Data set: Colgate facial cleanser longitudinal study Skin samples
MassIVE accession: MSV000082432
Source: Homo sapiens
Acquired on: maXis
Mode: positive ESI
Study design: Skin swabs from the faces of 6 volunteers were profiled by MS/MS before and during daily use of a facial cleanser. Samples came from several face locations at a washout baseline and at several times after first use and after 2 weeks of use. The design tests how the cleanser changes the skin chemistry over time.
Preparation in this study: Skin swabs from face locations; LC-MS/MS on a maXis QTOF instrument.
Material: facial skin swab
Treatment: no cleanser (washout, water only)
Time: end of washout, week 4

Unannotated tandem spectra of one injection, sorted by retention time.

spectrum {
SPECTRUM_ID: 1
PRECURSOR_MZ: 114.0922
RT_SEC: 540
m/e  relative abundance
113.068  138
114.092  999
}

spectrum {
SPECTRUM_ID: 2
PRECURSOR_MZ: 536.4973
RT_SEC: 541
m/e  relative abundance
94.061  104
95.085  169
99.079  92
233.167  101
235.202  95
239.237  126
262.253  240
280.262  410
281.262  216
281.294  144
282.277  358
283.239  93
292.207  99
294.284  93
298.269  323
299.300  191
355.067  93
421.238  111
518.486  208
520.465  99
534.285  103
536.504  999
}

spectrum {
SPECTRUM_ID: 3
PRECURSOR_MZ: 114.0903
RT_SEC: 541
m/e  relative abundance
113.079  283
114.092  999
114.253  38
}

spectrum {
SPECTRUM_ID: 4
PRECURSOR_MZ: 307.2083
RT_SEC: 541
m/e  relative abundance
87.044  143
121.010  212
123.038  190
171.015  263
206.112  220
223.103  285
223.120  337
290.137  70
305.174  55
305.292  157
307.212  999
}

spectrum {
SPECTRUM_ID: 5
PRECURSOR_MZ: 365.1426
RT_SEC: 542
m/e  relative abundance
117.093  125
137.097  82
147.111  57
149.020  59
199.048  61
220.108  75
237.110  68
282.871  81
283.141  77
297.178  67
305.187  56
307.074  54
319.210  62
332.335  59
337.176  55
345.233  59
349.212  54
359.249  59
363.168  152
363.220  77
363.268  57
365.137  999
}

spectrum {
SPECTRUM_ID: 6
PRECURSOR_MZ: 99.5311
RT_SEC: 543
m/e  relative abundance
80.939  999
90.944  448
}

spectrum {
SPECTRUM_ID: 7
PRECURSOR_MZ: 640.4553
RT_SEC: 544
m/e  relative abundance
81.034  464
115.111  622
117.090  841
118.094  475
173.153  922
175.154  797
217.117  486
233.176  557
239.096  546
251.182  469
264.184  546
309.177  431
369.260  813
371.112  530
429.277  813
621.405  486
622.422  551
630.451  557
637.435  999
637.930  742
637.983  557
638.473  540
}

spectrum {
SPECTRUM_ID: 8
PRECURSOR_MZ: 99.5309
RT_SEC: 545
m/e  relative abundance
99.056  999
99.945  551
}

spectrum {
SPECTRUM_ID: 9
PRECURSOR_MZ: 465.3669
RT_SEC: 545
m/e  relative abundance
107.087  106
122.112  85
165.142  128
183.154  135
205.194  87
221.209  87
223.080  97
223.214  97
225.058  85
226.215  999
227.215  157
227.239  82
244.224  450
245.228  141
278.076  78
296.116  89
345.246  95
347.250  79
350.198  89
371.303  92
447.297  78
449.342  78
}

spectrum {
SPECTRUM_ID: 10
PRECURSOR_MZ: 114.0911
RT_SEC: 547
m/e  relative abundance
96.083  206
114.092  999
}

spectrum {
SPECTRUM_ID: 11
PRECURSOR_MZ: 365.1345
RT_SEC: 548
m/e  relative abundance
98.071  511
122.111  267
137.055  412
165.084  305
175.125  564
176.094  404
235.101  435
239.091  381
249.177  435
281.179  435
295.148  313
297.097  366
297.170  259
317.040  275
329.192  290
330.232  724
332.761  419
348.063  297
349.300  427
363.166  313
363.225  999
363.301  343
}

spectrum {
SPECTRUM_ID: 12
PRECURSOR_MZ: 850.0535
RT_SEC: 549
m/e  relative abundance
161.095  30
177.982  34
227.936  32
231.192  30
236.958  63
239.960  31
245.932  54
299.922  71
319.936  47
359.940  58
440.001  42
471.956  34
543.964  69
563.963  63
635.976  60
655.975  30
675.978  83
677.979  32
808.005  999
809.008  222
847.619  60
850.056  365
}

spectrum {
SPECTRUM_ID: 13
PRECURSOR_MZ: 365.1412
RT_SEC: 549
m/e  relative abundance
101.068  217
103.051  192
115.069  54
154.022  57
197.079  161
205.192  107
227.255  104
251.042  120
251.103  151
277.129  139
291.195  120
304.225  95
322.081  145
324.251  98
331.261  104
349.180  88
359.284  161
363.160  233
363.216  123
365.141  999
}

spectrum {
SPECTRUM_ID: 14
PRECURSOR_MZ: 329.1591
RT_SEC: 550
m/e  relative abundance
121.007  656
183.040  672
239.117  312
255.118  952
256.180  281
263.902  687
270.181  983
283.126  999
285.306  609
302.989  952
327.125  734
327.155  921
327.219  672
}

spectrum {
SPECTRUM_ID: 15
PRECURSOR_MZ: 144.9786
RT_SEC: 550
m/e  relative abundance
90.051  36
102.979  34
103.958  145
121.969  999
122.973  43
123.976  35
131.948  42
131.967  237
}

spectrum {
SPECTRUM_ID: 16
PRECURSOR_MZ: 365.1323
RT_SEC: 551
m/e  relative abundance
125.090  177
133.920  72
137.106  165
156.101  68
181.082  281
183.133  76
194.086  217
197.116  201
203.124  257
253.226  237
254.124  152
281.083  193
303.195  100
304.248  156
305.151  136
348.330  185
359.239  169
363.143  177
363.189  88
363.225  152
363.259  148
365.130  999
}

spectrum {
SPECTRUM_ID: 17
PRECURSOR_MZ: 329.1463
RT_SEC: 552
m/e  relative abundance
123.081  238
180.051  127
191.071  240
198.081  159
217.196  225
221.225  114
239.113  172
251.163  98
251.217  106
253.129  90
256.114  130
267.269  114
275.071  156
281.895  153
283.142  111
307.213  283
309.169  106
311.219  114
327.138  196
327.177  174
327.268  188
329.149  999
}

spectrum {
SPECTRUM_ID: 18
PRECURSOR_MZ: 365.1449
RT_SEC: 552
m/e  relative abundance
133.018  898
137.087  427
163.071  505
204.132  617
205.075  516
213.139  572
221.118  673
235.062  673
258.128  292
277.139  404
292.220  269
309.152  572
317.188  718
363.157  370
363.253  999
}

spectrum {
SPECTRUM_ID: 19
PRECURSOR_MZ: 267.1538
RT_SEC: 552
m/e  relative abundance
156.049  333
168.977  444
169.042  856
187.144  999
191.099  650
210.937  793
211.909  777
243.915  935
245.103  793
248.128  571
249.144  793
251.159  840
}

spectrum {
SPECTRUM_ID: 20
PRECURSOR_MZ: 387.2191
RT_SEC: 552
m/e  relative abundance
102.094  999
124.045  666
137.099  626
166.127  519
180.921  293
185.077  639
199.085  639
253.006  466
255.118  586
257.110  865
279.190  985
279.837  240
296.321  572
312.985  785
318.226  639
327.123  493
338.153  572
341.192  852
341.914  280
374.997  386
385.185  426
385.253  706
}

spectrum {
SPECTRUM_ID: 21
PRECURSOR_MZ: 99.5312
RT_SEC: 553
m/e  relative abundance
97.994  999
}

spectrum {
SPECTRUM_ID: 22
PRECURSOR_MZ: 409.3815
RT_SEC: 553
m/e  relative abundance
97.102  161
109.110  132
121.102  123
133.099  324
147.119  128
163.139  124
166.085  183
177.186  240
205.207  126
211.014  137
228.191  123
249.001  146
259.248  121
271.248  148
311.226  154
359.249  139
366.344  137
391.037  124
407.253  181
407.307  176
407.367  161
409.378  999
}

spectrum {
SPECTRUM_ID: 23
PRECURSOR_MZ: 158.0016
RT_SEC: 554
m/e  relative abundance
97.006  133
106.991  214
109.001  174
111.114  150
116.973  81
125.006  999
135.005  112
151.988  190
158.004  404
}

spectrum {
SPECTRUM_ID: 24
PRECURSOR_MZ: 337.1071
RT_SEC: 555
m/e  relative abundance
115.092  118
153.118  99
154.903  61
171.115  65
184.167  107
189.165  140
197.899  85
213.166  84
221.054  77
247.208  95
248.190  84
269.143  118
277.076  99
277.166  73
289.230  36
292.140  55
303.330  78
333.207  92
335.114  66
335.177  61
335.212  126
337.103  999
}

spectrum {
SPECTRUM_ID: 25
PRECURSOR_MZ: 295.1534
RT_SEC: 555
m/e  relative abundance
135.110  595
148.115  737
199.164  630
207.111  440
210.197  214
223.080  571
237.131  464
237.242  856
239.094  761
254.151  999
260.241  642
273.177  856
277.997  559
288.096  785
293.092  595
293.161  202
}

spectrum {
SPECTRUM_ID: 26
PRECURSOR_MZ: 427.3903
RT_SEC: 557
m/e  relative abundance
95.083  269
97.068  199
111.122  175
121.090  215
123.109  255
126.061  208
135.111  295
139.103  157
149.128  250
189.135  152
190.190  159
191.193  229
205.200  295
217.182  215
232.207  152
273.261  152
283.254  178
301.271  154
327.299  213
359.237  190
409.428  367
427.385  999
}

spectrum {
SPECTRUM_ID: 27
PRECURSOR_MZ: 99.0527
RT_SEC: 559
m/e  relative abundance
98.953  461
99.060  999
99.326  215
}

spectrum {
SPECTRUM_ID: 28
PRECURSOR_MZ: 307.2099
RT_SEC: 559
m/e  relative abundance
97.063  595
117.090  797
121.017  618
171.019  642
172.004  642
185.045  999
185.071  155
191.106  416
223.119  500
236.149  202
239.100  464
243.927  500
305.155  713
305.309  678
}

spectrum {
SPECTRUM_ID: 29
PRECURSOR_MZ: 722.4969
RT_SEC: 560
m/e  relative abundance
113.061  53
117.086  83
157.120  46
251.046  129
269.245  61
327.073  608
383.134  445
384.137  65
439.195  430
440.213  159
441.231  60
495.261  581
496.269  207
551.321  678
552.334  169
607.391  381
608.387  257
663.447  999
664.447  520
665.470  63
665.511  66
685.439  52
}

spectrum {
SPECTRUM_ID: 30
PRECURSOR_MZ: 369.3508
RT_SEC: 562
m/e  relative abundance
111.118  83
149.135  153
161.134  254
175.151  203
177.163  83
181.126  83
193.196  82
207.214  129
215.182  204
223.091  83
243.218  173
257.232  85
259.244  85
267.006  86
273.261  93
285.013  113
288.285  102
289.106  77
327.339  82
355.080  92
367.155  92
369.356  999
}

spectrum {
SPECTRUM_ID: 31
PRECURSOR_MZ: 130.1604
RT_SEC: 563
m/e  relative abundance
111.972  184
130.161  999
}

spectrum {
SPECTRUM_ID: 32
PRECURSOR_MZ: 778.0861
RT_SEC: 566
m/e  relative abundance
175.135  33
233.180  27
245.940  30
246.924  31
248.915  23
297.933  37
317.937  77
337.952  25
409.939  26
429.957  25
440.005  25
449.956  79
467.971  27
469.968  38
541.959  32
561.971  136
693.994  999
694.995  122
696.001  37
736.036  312
737.033  48
778.086  430
}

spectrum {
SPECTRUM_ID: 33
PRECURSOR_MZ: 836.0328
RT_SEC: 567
m/e  relative abundance
87.045  416
95.089  151
115.110  164
173.149  151
175.132  513
175.990  193
219.159  193
245.937  224
255.156  245
291.224  185
295.223  180
299.920  200
309.235  148
327.152  203
359.036  148
475.278  161
496.971  172
635.962  182
675.985  174
808.013  755
809.011  536
836.043  999
}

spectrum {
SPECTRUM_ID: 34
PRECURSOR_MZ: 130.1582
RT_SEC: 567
m/e  relative abundance
130.049  163
130.093  261
130.117  188
130.157  999
}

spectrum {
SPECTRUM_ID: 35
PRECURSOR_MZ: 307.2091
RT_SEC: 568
m/e  relative abundance
97.062  109
155.110  196
171.008  288
175.129  253
197.773  79
224.108  209
229.149  375
248.184  222
250.087  257
264.232  148
277.218  249
282.883  48
289.159  161
291.192  201
305.159  493
307.212  999
}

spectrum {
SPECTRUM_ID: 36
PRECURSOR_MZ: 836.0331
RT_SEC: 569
m/e  relative abundance
185.084  97
203.134  144
215.164  103
245.931  112
249.215  106
253.215  204
254.228  114
255.142  114
255.228  136
266.934  131
267.050  108
290.992  120
319.228  106
320.942  125
376.278  108
465.349  105
509.267  142
544.984  140
796.553  105
807.979  273
809.012  121
836.037  999
}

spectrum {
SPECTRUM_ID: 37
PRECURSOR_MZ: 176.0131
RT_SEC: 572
m/e  relative abundance
106.992  280
116.976  82
125.002  416
135.029  255
148.013  154
158.004  999
159.008  158
159.052  57
166.030  290
176.014  848
}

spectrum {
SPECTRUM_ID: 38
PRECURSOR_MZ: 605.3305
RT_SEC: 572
m/e  relative abundance
154.935  209
156.991  202
171.123  233
175.143  198
190.951  310
194.878  261
195.959  999
213.969  574
229.936  209
229.950  216
234.946  351
236.988  223
238.940  209
247.061  261
254.955  296
521.213  205
523.259  449
541.275  606
582.316  815
600.326  230
603.406  449
603.458  216
}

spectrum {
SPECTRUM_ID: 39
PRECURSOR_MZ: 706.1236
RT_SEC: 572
m/e  relative abundance
98.094  123
101.095  191
115.110  171
117.091  196
173.155  114
175.130  273
203.183  119
217.097  152
223.935  206
227.196  250
234.120  158
281.056  125
285.241  166
384.036  119
431.096  127
447.963  198
481.422  125
579.981  999
622.027  173
664.062  162
704.507  144
706.134  319
}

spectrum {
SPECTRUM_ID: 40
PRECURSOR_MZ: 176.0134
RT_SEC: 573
m/e  relative abundance
93.066  241
106.991  409
125.000  500
158.006  999
158.068  418
176.011  495
}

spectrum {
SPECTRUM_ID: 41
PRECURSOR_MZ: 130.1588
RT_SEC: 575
m/e  relative abundance
130.063  103
130.084  75
130.158  999
}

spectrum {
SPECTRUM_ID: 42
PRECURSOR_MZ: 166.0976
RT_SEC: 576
m/e  relative abundance
124.088  999
}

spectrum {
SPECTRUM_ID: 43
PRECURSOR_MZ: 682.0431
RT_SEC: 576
m/e  relative abundance
173.153  203
175.133  86
211.131  79
227.181  85
231.163  74
252.932  139
273.215  70
289.153  110
307.251  92
344.238  108
348.994  76
350.252  138
399.224  96
465.923  102
561.966  73
597.954  999
598.009  73
598.952  107
599.940  133
639.997  345
641.991  126
665.418  82
}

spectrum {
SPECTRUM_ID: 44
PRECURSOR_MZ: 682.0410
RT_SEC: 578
m/e  relative abundance
99.045  270
125.078  252
224.917  204
241.947  204
259.905  207
260.889  270
306.224  229
315.932  233
331.912  248
333.913  226
368.353  185
381.188  204
404.321  289
487.316  270
523.370  196
543.431  200
591.316  215
597.951  999
599.952  537
639.995  821
648.621  192
679.460  200
}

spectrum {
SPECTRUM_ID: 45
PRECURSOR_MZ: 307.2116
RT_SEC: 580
m/e  relative abundance
95.085  240
135.078  140
154.091  130
155.014  98
156.036  48
167.065  210
171.009  230
185.088  233
196.091  120
223.118  188
227.021  178
240.116  165
246.143  158
273.114  108
307.214  999
}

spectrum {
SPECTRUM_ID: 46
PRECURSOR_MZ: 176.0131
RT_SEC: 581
m/e  relative abundance
98.963  113
103.074  113
106.992  196
115.961  85
117.016  23
124.997  100
134.989  96
151.980  121
158.002  400
176.012  999
}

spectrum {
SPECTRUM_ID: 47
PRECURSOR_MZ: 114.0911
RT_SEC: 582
m/e  relative abundance
113.085  108
114.092  999
}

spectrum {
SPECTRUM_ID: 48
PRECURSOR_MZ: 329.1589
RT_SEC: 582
m/e  relative abundance
101.070  155
109.105  168
117.090  181
151.078  207
187.033  136
233.122  129
248.224  191
255.129  162
271.166  71
283.147  210
311.133  129
313.170  204
327.155  110
327.207  188
329.155  999
}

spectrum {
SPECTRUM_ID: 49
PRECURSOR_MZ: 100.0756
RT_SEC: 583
m/e  relative abundance
99.053  215
99.511  198
100.076  999
100.115  475
}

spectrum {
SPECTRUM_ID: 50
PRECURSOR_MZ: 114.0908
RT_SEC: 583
m/e  relative abundance
113.070  104
114.091  999
114.123  163
114.194  100
}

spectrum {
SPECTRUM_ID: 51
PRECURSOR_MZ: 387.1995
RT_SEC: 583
m/e  relative abundance
84.079  212
109.094  128
137.051  163
158.153  197
199.054  87
230.983  171
235.103  183
247.097  148
255.121  203
256.124  131
274.192  139
297.081  102
298.068  105
307.219  168
310.308  189
317.216  84
327.077  75
341.183  113
371.091  70
385.183  270
385.260  189
387.201  999
}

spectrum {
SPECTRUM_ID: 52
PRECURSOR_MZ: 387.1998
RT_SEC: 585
m/e  relative abundance
88.113  762
122.065  567
123.042  515
137.092  669
175.991  330
179.184  433
203.069  515
209.154  433
223.056  433
225.037  628
231.003  391
233.034  422
255.117  525
259.182  371
293.240  474
297.080  381
341.188  536
351.200  484
359.073  391
371.230  402
385.197  391
385.282  999
}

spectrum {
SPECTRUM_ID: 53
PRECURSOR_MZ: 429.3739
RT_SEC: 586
m/e  relative abundance
110.092  199
111.081  172
135.071  179
165.091  999
167.104  136
171.102  153
175.113  148
187.106  148
191.104  121
192.041  155
203.144  189
233.151  141
239.111  121
251.169  141
276.211  143
303.249  133
327.074  124
360.299  121
369.337  136
427.230  291
427.307  543
429.376  859
}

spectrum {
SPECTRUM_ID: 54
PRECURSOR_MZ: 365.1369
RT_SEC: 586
m/e  relative abundance
84.084  845
95.084  505
99.044  670
132.105  889
165.053  823
175.129  483
204.133  999
217.046  428
218.907  516
221.104  121
259.244  582
261.173  538
281.181  604
303.189  450
317.165  439
360.242  549
363.155  406
363.191  593
}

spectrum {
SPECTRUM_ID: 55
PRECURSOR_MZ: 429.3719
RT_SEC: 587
m/e  relative abundance
119.088  313
163.115  264
165.090  999
187.112  288
187.149  231
193.081  231
205.191  235
261.169  191
263.199  215
278.140  207
289.217  171
303.228  292
325.169  227
334.188  203
353.094  179
378.257  199
386.135  199
389.216  175
410.292  171
415.209  223
427.238  305
427.304  658
}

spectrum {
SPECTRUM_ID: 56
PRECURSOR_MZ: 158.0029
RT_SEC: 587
m/e  relative abundance
106.991  384
125.002  999
}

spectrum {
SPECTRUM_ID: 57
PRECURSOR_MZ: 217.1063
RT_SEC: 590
m/e  relative abundance
174.075  861
192.971  999
195.966  982
}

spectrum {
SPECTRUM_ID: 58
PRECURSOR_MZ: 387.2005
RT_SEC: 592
m/e  relative abundance
121.062  116
123.081  142
127.109  152
171.102  226
183.057  186
214.999  86
223.067  134
293.086  104
299.065  72
300.006  108
329.124  72
341.198  244
344.179  118
345.071  118
354.237  96
369.081  72
370.293  98
371.237  134
385.181  172
385.253  362
385.298  226
387.195  999
}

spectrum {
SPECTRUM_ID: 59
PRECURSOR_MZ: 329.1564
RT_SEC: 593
m/e  relative abundance
121.067  112
135.119  172
163.112  100
171.010  61
183.059  85
237.111  95
253.144  88
256.132  63
259.151  60
283.143  85
285.811  88
287.298  66
306.892  83
307.153  61
307.211  58
307.944  53
310.269  94
327.145  63
327.209  107
327.382  94
329.156  999
}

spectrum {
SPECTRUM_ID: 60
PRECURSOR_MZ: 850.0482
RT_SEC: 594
m/e  relative abundance
117.090  86
231.204  37
240.990  35
297.942  43
299.928  39
310.858  33
319.944  39
320.918  55
324.926  46
451.955  69
460.985  34
471.963  32
543.962  57
564.967  34
655.969  55
675.988  84
676.990  31
695.996  32
808.004  999
809.005  301
809.994  32
850.045  331
}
